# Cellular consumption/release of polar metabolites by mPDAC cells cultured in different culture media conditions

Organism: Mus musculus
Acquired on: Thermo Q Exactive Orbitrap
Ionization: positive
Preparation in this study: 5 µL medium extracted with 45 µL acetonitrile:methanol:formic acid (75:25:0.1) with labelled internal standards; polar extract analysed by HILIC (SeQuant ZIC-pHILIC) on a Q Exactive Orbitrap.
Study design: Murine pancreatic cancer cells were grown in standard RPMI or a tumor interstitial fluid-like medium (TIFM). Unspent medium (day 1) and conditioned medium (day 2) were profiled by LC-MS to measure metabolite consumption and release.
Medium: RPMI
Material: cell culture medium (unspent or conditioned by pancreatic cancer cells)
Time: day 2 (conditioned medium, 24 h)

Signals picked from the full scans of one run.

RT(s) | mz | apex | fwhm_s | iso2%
5 | 104.071 | 3.8e6 | 15 | -
13 | 81.045 | 1.2e6 | 52 | -
17 | 104.071 | 3.9e6 | 7 | -
20 | 83.061 | 1.4e6 | 21 | -
35 | 104.071 | 4.1e6 | 19 | -
35 | 83.061 | 1.4e6 | 16 | -
44 | 130.159 | 1.1e6 | 27 | -
50 | 83.061 | 1.4e6 | 11 | -
50 | 88.076 | 1.0e6 | 68 | -
61 | 104.071 | 4.4e6 | 29 | -
62 | 83.061 | 1.4e6 | 35 | -
71 | 81.045 | 1.2e6 | 12 | -
71 | 130.159 | 1.1e6 | 44 | -
95 | 104.071 | 4.9e6 | 23 | -
95 | 83.061 | 1.4e6 | 29 | -
95 | 81.045 | 1.2e6 | 35 | -
101 | 104.071 | 4.8e6 | 7 | -
106 | 124.087 | 8.5e5 | 75 | -
108 | 480.317 | 9.3e5 | 8 | -
108 | 670.469 | 6.8e5 | 11 | -
109 | 638.338 | 1.3e7 | 12 | 8
109 | 671.657 | 3.1e6 | 12 | -
109 | 663.455 | 2.9e6 | 12 | -
109 | 637.305 | 2.8e6 | 13 | -
109 | 675.687 | 2.4e6 | 14 | -
109 | 72.703 | 2.3e6 | 6 | -
109 | 660.578 | 2.1e6 | 14 | -
109 | 669.641 | 1.3e6 | 14 | -
109 | 814.726 | 1.2e6 | 15 | -
109 | 647.460 | 1.1e6 | 12 | -
109 | 515.414 | 8.7e5 | 14 | -
109 | 670.654 | 8.7e5 | 13 | -
109 | 672.542 | 8.0e5 | 12 | -
109 | 458.323 | 7.2e5 | 8 | -
111 | 654.333 | 4.6e7 | 13 | 8
111 | 742.638 | 2.1e7 | 22 | 14
111 | 680.480 | 1.7e7 | 12 | 12
111 | 532.441 | 9.6e6 | 16 | 10
111 | 785.692 | 6.3e6 | 20 | -
111 | 809.684 | 3.8e6 | 13 | -
111 | 391.285 | 3.6e6 | 14 | -
111 | 673.672 | 3.3e6 | 15 | -
111 | 934.642 | 3.1e6 | 13 | 28
111 | 778.641 | 3.0e6 | 17 | -
111 | 829.744 | 2.7e6 | 19 | -
111 | 76.285 | 1.7e6 | 10 | -
111 | 854.583 | 1.5e6 | 12 | -
111 | 647.665 | 1.4e6 | 18 | -
111 | 92.081 | 1.3e6 | 15 | -
111 | 700.571 | 1.2e6 | 7 | -
111 | 492.325 | 1.2e6 | 11 | -
111 | 621.311 | 1.2e6 | 16 | -
111 | 826.654 | 9.8e5 | 6 | -
111 | 786.601 | 9.8e5 | 15 | -
111 | 898.610 | 8.5e5 | 15 | -
111 | 72.814 | 8.0e5 | 9 | -
111 | 808.585 | 8.0e5 | 20 | -
111 | 75.608 | 7.9e5 | 12 | -
111 | 531.276 | 7.8e5 | 13 | -
111 | 782.569 | 7.4e5 | 17 | -
111 | 91.745 | 7.1e5 | 8 | -
112 | 822.687 | 3.6e7 | 17 | -
112 | 779.645 | 9.9e6 | 17 | -
112 | 811.699 | 7.4e6 | 15 | -
112 | 755.654 | 5.1e6 | 22 | -
112 | 741.641 | 4.7e6 | 23 | -
112 | 783.676 | 4.5e6 | 19 | -
112 | 419.316 | 3.8e6 | 13 | -
112 | 548.302 | 3.2e6 | 14 | -
112 | 770.672 | 2.6e6 | 19 | -
112 | 820.680 | 2.4e6 | 16 | -
112 | 810.558 | 2.0e6 | 15 | -
112 | 777.633 | 1.6e6 | 19 | -
112 | 807.669 | 1.4e6 | 14 | -
112 | 91.409 | 1.4e6 | 15 | -
112 | 753.638 | 1.2e6 | 20 | -
112 | 950.635 | 1.2e6 | 13 | -
112 | 430.390 | 8.6e5 | 13 | -
112 | 799.645 | 8.6e5 | 19 | -
112 | 88.967 | 8.6e5 | 8 | -
112 | 504.432 | 8.3e5 | 14 | -
112 | 82.514 | 8.2e5 | 8 | -
112 | 458.421 | 8.2e5 | 9 | -
112 | 854.740 | 7.2e5 | 16 | -
112 | 858.771 | 7.0e5 | 8 | -
112 | 833.243 | 6.9e5 | 14 | -
113 | 798.695 | 2.7e7 | 16 | -
113 | 821.684 | 1.0e7 | 17 | -
113 | 590.427 | 6.8e6 | 14 | -
113 | 634.453 | 6.8e6 | 15 | 10
113 | 678.479 | 5.2e6 | 14 | -
113 | 815.730 | 2.7e6 | 15 | -
113 | 766.531 | 2.7e6 | 16 | -
113 | 810.601 | 2.4e6 | 19 | -
113 | 788.616 | 1.4e6 | 14 | -
113 | 664.459 | 1.3e6 | 12 | -
113 | 88.743 | 1.2e6 | 16 | -
113 | 856.755 | 1.0e6 | 16 | -
113 | 91.521 | 9.8e5 | 13 | -
113 | 760.647 | 9.8e5 | 15 | -
113 | 672.669 | 9.6e5 | 14 | -
113 | 674.683 | 7.1e5 | 18 | -
113 | 341.306 | 6.9e5 | 21 | -
114 | 824.702 | 6.6e7 | 17 | -
114 | 826.718 | 5.2e7 | 17 | -
114 | 828.734 | 2.6e7 | 19 | -
114 | 800.711 | 1.8e7 | 17 | 13
114 | 830.749 | 6.3e6 | 20 | -
114 | 813.715 | 6.3e6 | 15 | -
114 | 502.375 | 5.3e6 | 16 | -
114 | 781.660 | 4.8e6 | 19 | -
114 | 722.506 | 4.2e6 | 15 | -
114 | 800.651 | 3.0e6 | 21 | -
114 | 91.633 | 2.9e6 | 15 | -
114 | 794.665 | 2.9e6 | 16 | -
114 | 91.857 | 2.4e6 | 15 | -
114 | 586.542 | 1.6e6 | 21 | -
114 | 768.657 | 1.4e6 | 14 | -
114 | 79.511 | 1.3e6 | 9 | -
114 | 677.703 | 1.3e6 | 21 | -
114 | 159.533 | 1.3e6 | 14 | -
114 | 645.650 | 1.2e6 | 12 | -
114 | 614.572 | 1.1e6 | 24 | -
114 | 638.145 | 9.8e5 | 19 | -
114 | 482.406 | 9.8e5 | 16 | -
114 | 91.855 | 9.0e5 | 16 | -
114 | 364.343 | 8.7e5 | 19 | -
114 | 226.181 | 8.7e5 | 20 | -
114 | 487.406 | 7.9e5 | 13 | -
114 | 680.573 | 7.2e5 | 20 | -
114 | 662.516 | 7.1e5 | 23 | -
115 | 796.680 | 1.4e7 | 16 | -
115 | 546.402 | 6.0e6 | 15 | 10
115 | 795.676 | 4.1e6 | 17 | -
115 | 757.669 | 1.9e6 | 22 | -
115 | 754.650 | 1.4e6 | 22 | -
115 | 787.707 | 1.3e6 | 16 | -
115 | 772.688 | 1.1e6 | 21 | -
115 | 91.631 | 1.0e6 | 17 | -
115 | 812.614 | 1.0e6 | 21 | -
115 | 832.242 | 7.9e5 | 12 | -
115 | 423.352 | 7.4e5 | 16 | -
116 | 458.349 | 3.7e6 | 19 | -
116 | 376.343 | 3.4e6 | 31 | -
116 | 760.585 | 2.4e6 | 16 | -
116 | 793.757 | 1.6e6 | 21 | -
116 | 747.593 | 1.4e6 | 21 | -
116 | 450.380 | 1.4e6 | 17 | -
116 | 359.316 | 1.2e6 | 22 | -
116 | 244.191 | 1.1e6 | 16 | -
116 | 424.030 | 9.7e5 | 7 | -
116 | 769.670 | 9.0e5 | 15 | -
116 | 402.339 | 7.7e5 | 22 | -
116 | 897.720 | 7.1e5 | 20 | -
117 | 714.606 | 7.0e7 | 27 | 11
117 | 79.400 | 2.8e6 | 24 | -
117 | 414.322 | 2.4e6 | 20 | -
117 | 394.353 | 2.3e6 | 20 | -
117 | 373.296 | 2.0e6 | 21 | -
117 | 895.705 | 1.5e6 | 24 | -
117 | 375.311 | 1.3e6 | 21 | -
117 | 79.511 | 1.2e6 | 19 | -
117 | 836.616 | 1.1e6 | 17 | -
117 | 79.398 | 9.5e5 | 24 | -
117 | 650.543 | 7.6e5 | 12 | -
119 | 713.609 | 1.9e7 | 27 | -
119 | 390.322 | 1.0e7 | 21 | -
119 | 348.311 | 5.5e6 | 30 | -
119 | 705.588 | 1.8e6 | 22 | -
119 | 438.380 | 1.8e6 | 17 | -
119 | 381.298 | 1.3e6 | 28 | -
119 | 279.160 | 1.0e6 | 29 | -
119 | 306.301 | 9.6e5 | 24 | -
119 | 727.631 | 8.3e5 | 24 | -
119 | 79.289 | 8.1e5 | 15 | -
119 | 652.542 | 7.2e5 | 22 | -
120 | 393.287 | 9.0e7 | 20 | 3
120 | 376.260 | 1.2e7 | 22 | 4
120 | 719.561 | 3.2e6 | 31 | -
120 | 331.285 | 2.5e6 | 33 | -
120 | 679.569 | 1.8e6 | 14 | -
120 | 703.577 | 1.7e6 | 13 | -
120 | 355.285 | 1.7e6 | 22 | -
120 | 380.338 | 1.3e6 | 16 | -
120 | 799.744 | 1.2e6 | 26 | -
120 | 459.352 | 1.1e6 | 17 | -
120 | 135.081 | 9.5e5 | 7 | -
120 | 377.346 | 9.4e5 | 29 | -
120 | 700.590 | 7.1e5 | 20 | -
121 | 415.212 | 2.5e7 | 21 | -
121 | 768.538 | 4.0e6 | 14 | 13
121 | 422.349 | 2.6e6 | 21 | -
121 | 350.327 | 2.5e6 | 21 | -
121 | 362.291 | 1.4e6 | 16 | -
121 | 313.274 | 1.4e6 | 30 | -
121 | 437.194 | 1.3e6 | 21 | -
121 | 281.139 | 1.1e6 | 28 | -
121 | 119.086 | 9.1e5 | 12 | -
121 | 728.586 | 7.5e5 | 13 | -
121 | 320.316 | 7.5e5 | 20 | -
122 | 432.239 | 3.7e7 | 20 | 4
122 | 685.578 | 2.1e7 | 26 | -
122 | 732.617 | 3.3e6 | 26 | -
122 | 404.221 | 1.8e6 | 19 | 15
122 | 336.312 | 1.6e6 | 22 | -
122 | 349.315 | 1.4e6 | 17 | -
122 | 292.285 | 1.3e6 | 17 | -
122 | 387.194 | 1.1e6 | 16 | -
122 | 76.174 | 9.8e5 | 23 | -
122 | 392.338 | 9.7e5 | 21 | -
122 | 159.536 | 9.5e5 | 16 | -
122 | 690.533 | 9.1e5 | 24 | -
122 | 798.533 | 8.8e5 | 23 | -
122 | 718.565 | 8.6e5 | 22 | -
123 | 691.529 | 2.6e6 | 29 | 15
123 | 770.502 | 2.3e6 | 19 | 16
123 | 720.565 | 1.4e6 | 29 | -
123 | 76.284 | 1.1e6 | 14 | -
123 | 370.296 | 1.0e6 | 16 | -
123 | 395.277 | 9.4e5 | 22 | -
123 | 135.081 | 7.0e5 | 13 | -
124 | 686.574 | 8.5e7 | 24 | 11
124 | 404.207 | 6.1e6 | 16 | 4
124 | 704.584 | 4.2e6 | 22 | -
124 | 658.544 | 3.8e6 | 21 | -
124 | 76.285 | 3.6e6 | 15 | -
124 | 76.397 | 1.5e6 | 26 | -
124 | 731.619 | 9.5e5 | 20 | -
126 | 374.308 | 1.6e6 | 29 | -
126 | 651.538 | 1.4e6 | 30 | -
126 | 417.218 | 1.2e6 | 20 | -
126 | 449.350 | 1.1e6 | 26 | -
126 | 524.372 | 1.1e6 | 20 | -
128 | 387.181 | 1.6e6 | 19 | -
128 | 119.086 | 7.3e5 | 6 | -
129 | 76.285 | 3.1e6 | 11 | -
129 | 657.547 | 1.1e6 | 16 | -
129 | 288.254 | 7.2e5 | 12 | -
129 | 413.307 | 7.1e5 | 31 | -
130 | 228.196 | 1.7e6 | 36 | -
130 | 546.428 | 1.1e6 | 18 | -
130 | 544.413 | 9.1e5 | 22 | -
133 | 496.341 | 2.0e6 | 22 | -
135 | 452.285 | 2.0e6 | 34 | -
138 | 476.308 | 8.5e5 | 11 | -
140 | 432.281 | 1.4e6 | 12 | -
141 | 388.255 | 2.6e6 | 11 | -
142 | 226.181 | 1.3e6 | 12 | -
143 | 344.229 | 3.8e6 | 11 | 3
143 | 244.191 | 2.5e6 | 11 | -
143 | 410.327 | 1.9e6 | 13 | -
143 | 343.296 | 7.6e5 | 15 | -
148 | 300.202 | 5.8e6 | 8 | 7
148 | 283.176 | 1.2e6 | 8 | -
149 | 192.160 | 5.1e7 | 8 | 1
149 | 299.150 | 2.5e6 | 8 | -
149 | 174.149 | 1.9e6 | 8 | -
149 | 316.176 | 1.7e6 | 8 | -
150 | 256.176 | 5.9e6 | 7 | 2
150 | 239.149 | 4.7e6 | 7 | -
150 | 321.132 | 1.4e6 | 8 | -
150 | 256.166 | 1.3e6 | 14 | -
151 | 239.140 | 4.9e6 | 12 | -
151 | 261.122 | 8.1e5 | 13 | -
153 | 195.123 | 3.4e6 | 11 | -
153 | 212.150 | 1.7e6 | 11 | -
153 | 105.043 | 1.1e6 | 64 | -
154 | 353.267 | 1.7e6 | 19 | -
156 | 212.096 | 1.2e7 | 47 | 4
156 | 104.071 | 6.6e6 | 12 | -
157 | 171.113 | 5.7e6 | 60 | 1
157 | 190.108 | 2.6e6 | 45 | -
157 | 336.361 | 1.3e6 | 35 | -
157 | 194.085 | 7.9e5 | 49 | -
162 | 124.087 | 7.8e5 | 52 | -
163 | 104.071 | 6.6e6 | 18 | -
165 | 198.053 | 2.8e6 | 15 | -
165 | 222.053 | 2.6e6 | 15 | -
165 | 202.181 | 1.7e6 | 47 | -
166 | 181.026 | 1.6e6 | 16 | -
168 | 151.097 | 1.0e6 | 15 | -
170 | 168.123 | 9.8e5 | 15 | -
173 | 309.134 | 7.3e6 | 16 | -
180 | 104.071 | 6.1e6 | 25 | -
184 | 129.076 | 3.6e6 | 5 | -
185 | 83.061 | 1.2e6 | 6 | -
191 | 129.076 | 8.4e6 | 7 | -
210 | 168.123 | 9.2e5 | 7 | -
210 | 151.097 | 7.6e5 | 8 | -
211 | 202.181 | 7.6e6 | 8 | -
211 | 256.166 | 1.7e6 | 7 | -
211 | 169.134 | 7.9e5 | 7 | 10
212 | 129.076 | 2.7e8 | 6 | -
212 | 123.056 | 1.6e8 | 6 | -
212 | 309.134 | 2.9e7 | 7 | -
212 | 163.118 | 1.2e7 | 6 | -
212 | 239.140 | 6.4e6 | 10 | -
212 | 131.091 | 5.3e6 | 6 | -
212 | 124.087 | 4.1e6 | 6 | -
212 | 149.102 | 2.6e6 | 6 | -
212 | 170.102 | 2.3e6 | 7 | -
212 | 308.131 | 2.3e6 | 7 | -
212 | 83.061 | 1.7e6 | 31 | -
212 | 190.128 | 1.6e6 | 6 | -
212 | 311.130 | 1.4e6 | 7 | -
212 | 141.079 | 1.3e6 | 8 | -
212 | 124.053 | 1.1e6 | 7 | -
212 | 188.121 | 1.1e6 | 7 | -
212 | 113.071 | 1.0e6 | 6 | -
212 | 125.071 | 9.0e5 | 7 | -
212 | 208.155 | 8.6e5 | 7 | -
212 | 261.122 | 7.1e5 | 63 | -
212 | 215.100 | 7.0e5 | 6 | -
212 | 310.132 | 6.8e5 | 7 | -
213 | 128.072 | 9.8e6 | 7 | -
213 | 171.150 | 7.9e6 | 11 | -
213 | 130.073 | 1.6e6 | 7 | -
213 | 164.082 | 1.4e6 | 6 | -
214 | 167.093 | 2.7e6 | 10 | 4
214 | 129.071 | 1.5e6 | 7 | -
217 | 118.087 | 3.4e6 | 91 | -
217 | 196.070 | 2.5e6 | 10 | -
217 | 190.050 | 1.1e6 | 10 | -
217 | 161.092 | 6.9e5 | 17 | -
219 | 144.983 | 8.2e6 | 17 | 39
222 | 175.109 | 1.3e6 | 11 | -
223 | 355.064 | 2.9e6 | 15 | 4
228 | 166.072 | 1.2e6 | 11 | -
229 | 148.043 | 7.8e5 | 11 | 5
235 | 104.071 | 5.8e6 | 28 | -
245 | 152.071 | 1.4e7 | 14 | -
246 | 170.082 | 1.3e8 | 13 | -
246 | 134.060 | 2.4e6 | 12 | -
246 | 150.113 | 1.9e6 | 13 | -
246 | 196.078 | 1.2e6 | 13 | -
247 | 274.056 | 1.3e6 | 12 | 6
249 | 139.051 | 1.8e6 | 13 | -
255 | 168.066 | 1.7e6 | 13 | -
263 | 74.097 | 8.9e5 | 147 | -
266 | 232.119 | 3.2e6 | 17 | 1
272 | 283.123 | 2.1e7 | 17 | 1
272 | 282.120 | 1.5e6 | 16 | -
272 | 146.064 | 1.2e6 | 17 | -
280 | 104.071 | 5.4e6 | 5 | -
283 | 104.071 | 5.7e6 | 12 | -
287 | 141.079 | 1.5e7 | 6 | -
287 | 294.156 | 1.2e6 | 19 | 2
289 | 325.129 | 2.2e6 | 17 | -
290 | 115.087 | 2.2e6 | 15 | -
290 | 120.104 | 1.5e6 | 13 | -
292 | 141.079 | 2.0e7 | 11 | -
299 | 210.134 | 6.9e6 | 17 | -
299 | 74.097 | 8.8e5 | 38 | -
303 | 181.109 | 1.5e6 | 14 | -
306 | 117.085 | 8.0e7 | 7 | -
306 | 83.061 | 1.6e6 | 65 | -
307 | 88.076 | 1.6e6 | 17 | -
309 | 117.081 | 7.1e5 | 12 | -
310 | 233.163 | 3.8e6 | 11 | -
310 | 118.089 | 3.2e6 | 12 | -
310 | 149.102 | 1.5e6 | 14 | -
310 | 114.067 | 1.2e6 | 13 | 3
310 | 118.082 | 8.1e5 | 13 | -
310 | 117.090 | 7.1e5 | 13 | -
311 | 220.119 | 9.0e6 | 18 | 1
311 | 229.149 | 4.1e6 | 18 | -
311 | 166.073 | 9.2e5 | 17 | -
311 | 242.101 | 7.4e5 | 18 | -
312 | 328.140 | 8.1e6 | 20 | -
312 | 310.129 | 1.5e6 | 22 | -
316 | 120.081 | 2.3e6 | 5 | -
319 | 245.096 | 4.0e6 | 16 | -
322 | 227.085 | 7.1e5 | 17 | -
324 | 166.093 | 7.2e5 | 13 | -
325 | 207.113 | 2.5e6 | 17 | -
325 | 410.175 | 8.2e5 | 12 | -
327 | 166.087 | 1.3e8 | 17 | -
327 | 120.081 | 1.1e7 | 10 | -
328 | 175.117 | 1.8e6 | 16 | -
329 | 166.080 | 9.4e5 | 13 | -
330 | 166.081 | 7.6e5 | 6 | -
334 | 182.103 | 1.2e6 | 18 | -
342 | 130.159 | 1.5e6 | 12 | -
345 | 150.086 | 1.8e6 | 17 | -
345 | 112.051 | 8.1e5 | 6 | -
346 | 294.155 | 4.7e7 | 24 | 2
347 | 276.145 | 9.4e6 | 25 | -
347 | 83.061 | 1.3e6 | 8 | -
352 | 345.088 | 6.0e6 | 29 | 3
354 | 228.098 | 4.7e6 | 18 | 1
354 | 164.045 | 3.1e6 | 14 | -
354 | 112.051 | 1.6e6 | 16 | -
354 | 137.046 | 1.1e6 | 17 | -
354 | 245.127 | 1.0e6 | 17 | -
355 | 142.063 | 4.1e7 | 17 | -
355 | 205.072 | 7.1e5 | 17 | -
357 | 86.097 | 1.1e6 | 5 | -
358 | 130.159 | 4.0e6 | 26 | -
361 | 86.097 | 6.4e6 | 5 | -
363 | 273.158 | 4.5e6 | 12 | -
